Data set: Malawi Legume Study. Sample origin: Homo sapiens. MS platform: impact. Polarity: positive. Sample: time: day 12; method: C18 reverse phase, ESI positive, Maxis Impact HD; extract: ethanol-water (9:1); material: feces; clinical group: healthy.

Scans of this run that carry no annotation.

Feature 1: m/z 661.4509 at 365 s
-----
99.0772 6,
101.0724 8,
145.0468 5,
151.0775 6,
176.1387 10,
213.0739 6,
215.0483 6,
229.1392 7,
235.0870 5,
243.8925 7,
249.9740 5,
255.0533 7,
258.9282 5,
302.1157 8,
310.9981 8,
320.8630 5,
327.1594 6,
331.0456 6,
343.1908 6,
365.0846 9,
377.0103 8,
389.8836 5,
409.0706 8,
448.7451 5,
486.3696 5,
515.0575 7,
522.5552 9,
525.2830 6,
532.2402 6,
535.0256 5,
573.1793 9,
576.7968 6,
599.7692 6,
617.5173 9,
652.3585 7,
661.4543 100
-----

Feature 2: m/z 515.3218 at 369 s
-----
77.0189 6,
133.0039 8,
138.9809 8,
164.9299 5,
187.0994 6,
242.2883 7,
251.0278 6,
267.2180 6,
269.1781 7,
303.1839 6,
313.2709 5,
328.3029 6,
333.9489 7,
336.9299 6,
337.1139 7,
338.2514 8,
345.0203 7,
349.1183 6,
355.2780 8,
368.2679 8,
411.2476 5,
420.1298 10,
449.3422 5,
459.1669 8,
459.2528 19,
460.1184 8,
460.2585 7,
473.0320 8,
474.3003 9,
475.1074 6,
486.5736 6,
488.0522 7,
513.2946 5,
513.3909 5,
513.4595 5,
515.3162 100
-----

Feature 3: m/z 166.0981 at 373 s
-----
82.0257 5,
84.9560 18,
87.0322 6,
102.9710 8,
110.0603 6,
124.0856 44,
125.0881 17,
138.9921 5,
166.0987 100
-----

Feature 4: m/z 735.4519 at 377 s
-----
95.0813 12,
121.1041 6,
164.9170 7,
184.0759 28,
203.1375 11,
205.1035 8,
218.8769 9,
259.0820 11,
261.1776 11,
281.9543 7,
293.8791 7,
319.1105 9,
369.1514 10,
389.0610 9,
398.8981 8,
419.8825 7,
495.4341 9,
499.6973 7,
509.3686 11,
539.9848 9,
557.8659 7,
590.9124 10,
597.7982 7,
606.3906 7,
647.8321 9,
650.4146 8,
667.7214 8,
672.1414 6,
680.1574 9,
689.4616 15,
691.4628 10,
692.4326 8,
694.0576 6,
696.0948 9,
733.2115 8,
735.4523 100
-----

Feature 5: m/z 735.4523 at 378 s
-----
87.0414 7,
103.0480 6,
131.0092 5,
145.0875 9,
238.8992 5,
287.1142 6,
320.2067 7,
369.9531 5,
372.4092 8,
411.1540 6,
429.2382 5,
432.8557 5,
444.0710 6,
454.9194 5,
466.8970 5,
490.7839 5,
499.2490 5,
518.3373 5,
520.8033 6,
534.9739 6,
563.1946 5,
570.7856 7,
571.0661 6,
572.9202 6,
596.9294 5,
603.1839 6,
631.4106 9,
643.3332 8,
680.2883 9,
689.4581 13,
721.3674 6,
730.4883 7,
732.4905 6,
733.3845 6,
733.5774 12,
735.4540 100
-----

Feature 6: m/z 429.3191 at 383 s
-----
99.0424 6,
123.1174 11,
148.0134 5,
161.1015 7,
168.0414 6,
173.0797 7,
198.9714 7,
199.0830 7,
226.9501 5,
261.0596 10,
279.2166 6,
297.2172 7,
306.9960 6,
339.1282 6,
342.8618 7,
345.2463 5,
376.2463 7,
415.9615 7,
421.7727 5,
426.3767 5,
427.2218 5,
427.2705 6,
427.3083 7,
429.3222 100
-----

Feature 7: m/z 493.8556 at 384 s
-----
86.0958 23,
90.9796 21,
104.1057 31,
117.0907 49,
125.0009 20,
136.0094 20,
136.0798 16,
155.0103 22,
175.1333 19,
176.1528 18,
184.0754 100,
186.1249 19,
209.0269 19,
214.7493 20,
215.1443 27,
220.9472 28,
229.0446 15,
233.1749 19,
245.1121 20,
248.9899 17,
267.0495 16,
273.1811 21,
279.7102 29,
283.0897 16,
283.2650 19,
294.1128 19,
295.1952 17,
313.2818 25,
341.3118 22,
353.3101 16,
393.2466 27,
400.7143 23,
428.2603 16,
436.8700 16,
479.0312 22,
491.2970 17
-----

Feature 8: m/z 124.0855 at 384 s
-----
83.0618 6,
84.9631 3,
124.0876 100
-----

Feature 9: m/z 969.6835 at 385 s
-----
117.0938 9,
136.9931 3,
180.0773 5,
208.1421 4,
265.1717 4,
277.9000 5,
282.9324 4,
292.2075 4,
420.2779 3,
437.2288 4,
445.7218 9,
502.9943 4,
549.7223 4,
606.1149 4,
611.9938 5,
617.2967 3,
624.9201 4,
625.3806 5,
628.5990 3,
633.9857 4,
755.0679 4,
805.2323 4,
823.3069 7,
845.8351 5,
868.9869 4,
874.9762 5,
900.3506 5,
909.4907 4,
910.2556 5,
922.7216 5,
923.2213 4,
953.0580 4,
960.0975 4,
965.7004 6,
967.4402 4,
969.6790 100
-----

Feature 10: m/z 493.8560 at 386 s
-----
104.1087 45,
117.0976 65,
121.1041 23,
124.9943 44,
140.0697 28,
167.9977 27,
182.9949 22,
184.0412 32,
184.0730 100,
197.0892 27,
225.1122 26,
228.9730 26,
229.1596 34,
241.0039 34,
244.1661 52,
252.1286 23,
258.1062 43,
260.1297 22,
274.2681 26,
291.2143 34,
296.9676 38,
311.2567 22,
313.2727 34,
320.9526 29,
323.1447 24,
353.3099 68,
356.9121 48,
363.1743 28,
393.2270 27,
395.7452 38,
429.2833 22,
432.0004 24,
449.2535 23,
491.8148 57
-----

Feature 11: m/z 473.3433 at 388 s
-----
80.9400 9,
160.9875 6,
172.9511 12,
173.0227 6,
197.0371 11,
207.1057 5,
211.0522 6,
215.1539 5,
240.9862 5,
251.0442 5,
253.1062 8,
262.1124 7,
263.2081 5,
304.0860 7,
310.1183 5,
316.8412 6,
319.2664 7,
330.2365 7,
335.9521 8,
345.9554 6,
366.2704 5,
388.2373 5,
390.3013 5,
417.4969 6,
423.1865 7,
430.2846 7,
433.2243 5,
446.0201 5,
471.3211 5,
473.3492 100
-----

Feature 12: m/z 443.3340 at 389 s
-----
143.0923 5,
154.9456 5,
164.0800 4,
183.0827 11,
191.0358 6,
213.1564 4,
224.0968 3,
241.1349 5,
252.0301 4,
258.0707 5,
297.1299 6,
321.2351 3,
323.1927 5,
328.7206 5,
336.3001 5,
350.2474 3,
355.2180 3,
357.2366 4,
377.2336 4,
379.1992 4,
383.2039 5,
397.2538 4,
399.2469 5,
401.3375 5,
417.7475 5,
422.1786 4,
423.3184 5,
426.0485 4,
426.2013 4,
427.3485 5,
428.2541 4,
438.2396 4,
441.3273 7,
443.3351 100
-----

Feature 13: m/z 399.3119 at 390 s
-----
82.9846 4,
85.0287 12,
86.0313 5,
109.1004 3,
116.9967 4,
164.9308 3,
187.0247 3,
207.0186 3,
209.0842 6,
240.9850 5,
247.2075 5,
296.9544 3,
312.1219 4,
312.1934 5,
316.2240 5,
321.1049 6,
330.0747 4,
339.2146 3,
342.2812 3,
344.9992 4,
347.1951 3,
379.3121 4,
385.1385 3,
397.2941 4,
399.3093 100
-----

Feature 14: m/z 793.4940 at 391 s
-----
87.0412 5,
99.0818 9,
120.0901 8,
133.0812 7,
184.0758 13,
185.0775 5,
186.8998 6,
214.8827 7,
262.9809 11,
320.2433 8,
337.1125 7,
337.9037 7,
348.7999 5,
383.8695 6,
431.1028 7,
536.5262 10,
536.7855 8,
538.4759 11,
538.5203 6,
539.5262 6,
545.2241 7,
573.8966 7,
647.4090 7,
694.0330 6,
701.4512 6,
728.7833 9,
747.4958 17,
748.5180 14,
757.2261 7,
760.7780 6,
773.0203 6,
789.5450 14,
789.7029 6,
790.5736 14,
791.3837 6,
793.4968 100
-----

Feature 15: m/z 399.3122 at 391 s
-----
85.0264 14,
121.1047 5,
144.1000 4,
160.0226 4,
170.1133 7,
184.0711 6,
189.1379 4,
199.1488 4,
240.9873 6,
253.1085 4,
267.1233 4,
274.1329 6,
279.9460 5,
283.2722 4,
287.1284 5,
337.0936 4,
339.2491 6,
343.2207 7,
354.2300 5,
355.2685 4,
399.3091 100
-----

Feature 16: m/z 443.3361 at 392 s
-----
89.0633 2,
139.1169 2,
149.0650 3,
153.9800 2,
163.0726 3,
165.0921 10,
175.0749 3,
175.1355 3,
180.1833 2,
181.1242 3,
183.0862 3,
199.0973 2,
202.9118 2,
214.0846 2,
215.1240 3,
218.0508 4,
278.0880 4,
281.2242 3,
295.1530 3,
326.8319 2,
340.2256 3,
343.2227 2,
361.9948 4,
389.2457 2,
390.0173 5,
393.8106 2,
398.3009 2,
401.2253 2,
402.2988 2,
405.0543 2,
420.2340 2,
427.3685 2,
434.7249 5,
443.3359 100
-----

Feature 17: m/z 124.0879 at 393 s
-----
83.0639 4,
84.0485 2,
100.9488 2,
113.9622 3,
114.9661 1,
124.0882 100
-----

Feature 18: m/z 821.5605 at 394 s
-----
198.9746 4,
204.0899 5,
245.1596 5,
246.1584 4,
260.1753 6,
282.9716 8,
325.1000 3,
337.1128 6,
341.0109 5,
356.2701 6,
413.2622 6,
430.1798 7,
431.2771 18,
442.0810 4,
449.2874 4,
464.8716 5,
465.0117 5,
509.0895 4,
524.9954 3,
539.5417 7,
552.9675 3,
557.1261 4,
570.7798 4,
577.0537 4,
577.5258 3,
599.2542 5,
675.3386 3,
677.7272 4,
708.8595 7,
728.5558 4,
736.8041 3,
738.5727 5,
793.9655 5,
814.8603 5,
818.6000 9,
821.5624 100
-----

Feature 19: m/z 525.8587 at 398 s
-----
85.1018 8,
89.0597 10,
105.1091 7,
106.0514 9,
109.1041 11,
117.0922 20,
135.0071 14,
135.1172 11,
141.1614 7,
142.0241 7,
154.1091 9,
157.1033 9,
242.1504 7,
245.1661 7,
245.9190 10,
290.0226 9,
298.1927 8,
302.7065 11,
313.2787 8,
327.2099 21,
331.8538 8,
339.2924 24,
341.3072 14,
342.2954 12,
354.3000 7,
364.2532 10,
381.2587 9,
389.2581 8,
399.2084 7,
419.2477 10,
421.2727 13,
435.2552 9,
491.8365 8,
505.3476 9,
524.3118 9,
525.8549 100
-----

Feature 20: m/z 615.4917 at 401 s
-----
89.0590 37,
133.0880 78,
158.1164 34,
177.1261 54,
189.0999 55,
221.1376 37,
223.1694 37,
226.9501 40,
228.9129 35,
233.0195 35,
234.0686 40,
244.9308 29,
245.9316 40,
248.9093 32,
265.9396 66,
288.9303 37,
290.1756 45,
295.0423 28,
299.2592 38,
340.9418 32,
342.8538 35,
349.0147 28,
371.2269 37,
378.2778 45,
391.9819 31,
415.2546 100,
416.2762 55,
421.2110 31,
455.8408 31,
537.9446 38,
549.8655 29,
551.9941 32,
554.7272 29,
557.3168 35,
569.0662 29,
613.5093 31
-----

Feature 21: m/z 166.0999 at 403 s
-----
85.0401 5,
119.9849 8,
124.0872 100,
150.0588 7,
166.0990 90
-----

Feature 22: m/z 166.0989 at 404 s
-----
80.9473 5,
124.0887 66,
125.0715 7,
125.9910 8,
136.0691 8,
144.0006 8,
166.0982 100
-----

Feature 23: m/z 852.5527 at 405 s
-----
87.0442 9,
140.0716 20,
142.0068 8,
163.0594 8,
180.0055 10,
213.0924 18,
240.8881 8,
241.1065 10,
325.9664 9,
328.1979 9,
341.1836 8,
355.2441 11,
371.9301 10,
390.9378 8,
391.8103 12,
466.2679 8,
501.3360 9,
527.3821 10,
545.3474 12,
551.8748 11,
561.2573 8,
576.7776 10,
577.4630 11,
590.5165 11,
635.0051 8,
688.0798 11,
695.0125 10,
741.0139 8,
747.5059 15,
769.2186 17,
805.5300 27,
806.5358 27,
807.5020 15,
823.6812 12,
850.6359 8,
852.5416 100
-----

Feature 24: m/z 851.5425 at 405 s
-----
87.0441 11,
88.0433 4,
114.0389 7,
164.9237 5,
183.0663 6,
249.1702 5,
251.9093 5,
264.8934 6,
336.9166 6,
363.7029 4,
377.2673 4,
399.2497 7,
400.9407 5,
421.3403 5,
437.9292 10,
447.3125 4,
459.1894 5,
464.9433 6,
465.1861 5,
529.0740 6,
573.3686 5,
590.3375 7,
705.3450 6,
713.3918 6,
735.3658 7,
745.2163 5,
748.5129 6,
805.5342 13,
806.4120 5,
807.5399 6,
808.5601 5,
847.5887 14,
848.5553 10,
848.6664 8,
849.6045 8,
851.5355 100
-----

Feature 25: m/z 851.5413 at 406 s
-----
87.0422 13,
127.0530 7,
169.9856 6,
198.0950 11,
211.0426 8,
227.0269 7,
240.0126 6,
246.9937 8,
264.0847 8,
293.2043 6,
297.1488 6,
304.0864 7,
374.7769 6,
377.0033 6,
413.1920 6,
423.9201 6,
466.2431 8,
503.2162 7,
521.9158 8,
555.3892 6,
570.7637 6,
577.7418 7,
601.8859 8,
707.9633 6,
722.4589 7,
728.1882 6,
747.5013 6,
805.2166 7,
805.5322 17,
806.5547 6,
809.7950 8,
816.1800 8,
847.6024 18,
848.6266 8,
849.5754 6,
851.5385 100
-----

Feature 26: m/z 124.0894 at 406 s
-----
83.0605 2,
115.9600 2,
124.0883 100
-----

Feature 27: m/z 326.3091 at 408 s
-----
77.0079 7,
97.1012 8,
124.0471 7,
125.1352 5,
151.1133 5,
216.9095 5,
233.1164 5,
237.1178 9,
242.1420 7,
247.2002 5,
247.2383 4,
269.1266 5,
270.9779 5,
291.2678 9,
293.2902 6,
298.9739 8,
302.1851 9,
303.1924 7,
304.1073 7,
308.2971 12,
312.1571 7,
322.7989 6,
324.1461 7,
326.3115 100
-----

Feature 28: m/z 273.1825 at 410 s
-----
85.0299 8,
114.1016 6,
124.1191 5,
142.9512 7,
148.0878 5,
159.1433 7,
162.1100 8,
186.8795 7,
211.1972 5,
212.1076 10,
213.2188 4,
230.1465 15,
230.2241 7,
231.0999 8,
231.1568 4,
231.2259 6,
232.1196 5,
233.0437 7,
241.1447 9,
254.0934 6,
271.3003 4,
273.1841 100
-----

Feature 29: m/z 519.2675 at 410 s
-----
81.0339 4,
81.0681 4,
95.0866 4,
104.1093 4,
123.0822 3,
211.0974 4,
229.2240 3,
231.1052 4,
249.1459 4,
263.1346 3,
264.2685 4,
273.1819 13,
281.0859 4,
291.1265 4,
291.1946 4,
307.1834 6,
320.0957 3,
323.1973 5,
351.0754 4,
368.1749 4,
386.2761 5,
398.0772 5,
408.1790 4,
411.0877 3,
415.1689 4,
457.2582 4,
459.9712 5,
496.9171 3,
504.2593 5,
516.2422 4,
516.2857 4,
516.4446 4,
517.2242 4,
517.2745 8,
517.3678 4,
519.2670 100
-----

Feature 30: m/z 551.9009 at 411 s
-----
80.9504 18,
115.0702 21,
117.0915 100,
132.9684 19,
141.0539 20,
157.1109 19,
175.1331 63,
186.1229 75,
194.8854 16,
215.1433 19,
244.1633 17,
264.1354 25,
271.1328 14,
273.1902 45,
291.2067 17,
291.7178 18,
313.2867 15,
319.1527 19,
383.2286 15,
398.2500 18,
412.8927 18,
470.9938 15,
472.2944 14,
488.3223 18,
494.0760 15,
504.2386 18,
505.1184 14,
509.1997 26,
515.2404 15,
522.9668 17,
530.3578 24,
545.3812 18,
546.8206 25
-----

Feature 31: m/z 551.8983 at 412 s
-----
80.9483 36,
99.0342 29,
115.0565 26,
117.0682 28,
117.0914 95,
117.9956 35,
120.9891 26,
163.0720 29,
171.1024 27,
176.1402 37,
177.1044 33,
181.0525 47,
184.9818 26,
186.0814 29,
192.9594 24,
215.1471 100,
234.9248 30,
244.1687 56,
253.1920 31,
260.8869 28,
289.1653 28,
291.2202 29,
302.2069 27,
302.7181 35,
367.3187 57,
390.2573 33,
395.3074 29,
452.9414 33,
487.5515 37,
490.2625 31,
509.0084 34,
510.2776 33,
543.3796 83,
543.8751 29,
550.3009 47
-----

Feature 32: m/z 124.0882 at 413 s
-----
83.0595 2,
84.0522 2,
122.0947 2,
124.0883 100
-----

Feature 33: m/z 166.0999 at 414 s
-----
82.0261 5,
84.0424 10,
84.9582 3,
109.0042 5,
124.0477 4,
124.0871 80,
125.0703 14,
125.9841 5,
148.0886 8,
149.0213 5,
154.8600 4,
166.0989 100
-----

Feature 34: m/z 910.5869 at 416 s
-----
87.0453 14,
148.0158 13,
159.0425 16,
207.0098 26,
225.0709 14,
234.0265 14,
268.8911 15,
280.0193 15,
281.0359 14,
297.1062 11,
317.0628 16,
342.1726 13,
467.0646 21,
500.8050 11,
535.2931 11,
547.0532 15,
649.5164 12,
653.0113 14,
655.9986 14,
663.4933 11,
667.2754 14,
671.3694 11,
704.1509 11,
724.4471 13,
725.5807 14,
742.5280 15,
766.0484 11,
806.5480 17,
847.4504 16,
863.5671 11,
864.5601 22,
897.5974 20,
906.6308 30,
907.6317 13,
908.5297 16,
910.5820 100
-----

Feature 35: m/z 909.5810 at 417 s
-----
86.0975 4,
99.0756 5,
118.9750 5,
121.0844 5,
128.9549 4,
177.0212 5,
201.1280 5,
226.1122 6,
230.8826 5,
265.0300 5,
297.8914 5,
317.0714 4,
319.1928 5,
326.9881 4,
337.1035 6,
391.1306 4,
451.1018 6,
486.8392 5,
558.9288 5,
564.7886 5,
649.4483 7,
653.3022 5,
661.1131 5,
747.4912 11,
757.4479 5,
805.5472 7,
863.4847 5,
863.5499 6,
863.6037 7,
864.2416 6,
864.5803 10,
905.6225 14,
906.2042 5,
906.6298 7,
907.6502 4,
909.5839 100
-----

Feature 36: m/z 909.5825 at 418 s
-----
87.0415 4,
193.0789 5,
199.0947 3,
216.8884 3,
226.1529 3,
243.0316 4,
264.2615 4,
285.1342 3,
286.9928 3,
289.0099 4,
317.0788 3,
337.0991 3,
341.3062 3,
355.2642 5,
421.9513 3,
426.2126 3,
455.1969 3,
473.2730 3,
501.9020 3,
637.7932 4,
656.9825 3,
661.4737 3,
668.8862 4,
737.9232 3,
817.5806 3,
863.5588 9,
864.0714 3,
864.5783 4,
873.7920 3,
874.5759 3,
905.4936 3,
905.6265 15,
906.6187 8,
907.4705 3,
907.5876 4,
909.5798 100
-----

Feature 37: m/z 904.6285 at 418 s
-----
87.0447 87,
87.9788 26,
132.9834 21,
149.0278 21,
186.9094 27,
203.1281 61,
234.0210 23,
266.0432 20,
270.1426 24,
323.9440 20,
327.1408 23,
337.1156 19,
340.1156 18,
405.4788 31,
409.0199 18,
427.4183 32,
429.2674 27,
438.2174 21,
446.7571 17,
450.2507 20,
474.7885 24,
518.2502 32,
534.9147 21,
565.3447 21,
577.2128 30,
588.4636 26,
592.3658 25,
639.1918 21,
671.9097 25,
690.4683 27,
775.4692 28,
793.4924 20,
863.4901 18,
878.6862 18,
889.9396 20,
904.6169 100
-----

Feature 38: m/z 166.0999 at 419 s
-----
83.0625 3,
84.9624 5,
85.0390 6,
102.9771 5,
107.0610 5,
109.0818 5,
123.1063 6,
124.0879 69,
124.1280 7,
125.0744 6,
125.0911 6,
150.0664 5,
151.0153 4,
164.0486 4,
166.0975 100
-----

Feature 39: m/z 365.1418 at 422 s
-----
85.0990 6,
90.9775 15,
109.0644 9,
111.1180 10,
120.0839 9,
151.0896 10,
197.0587 7,
201.1256 10,
258.0038 8,
266.8890 6,
302.9445 6,
318.9936 10,
325.1950 16,
329.2589 6,
347.1025 6,
347.2601 7,
365.1424 100
-----

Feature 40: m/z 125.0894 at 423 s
-----
84.0450 8,
85.0417 8,
125.0867 100
-----
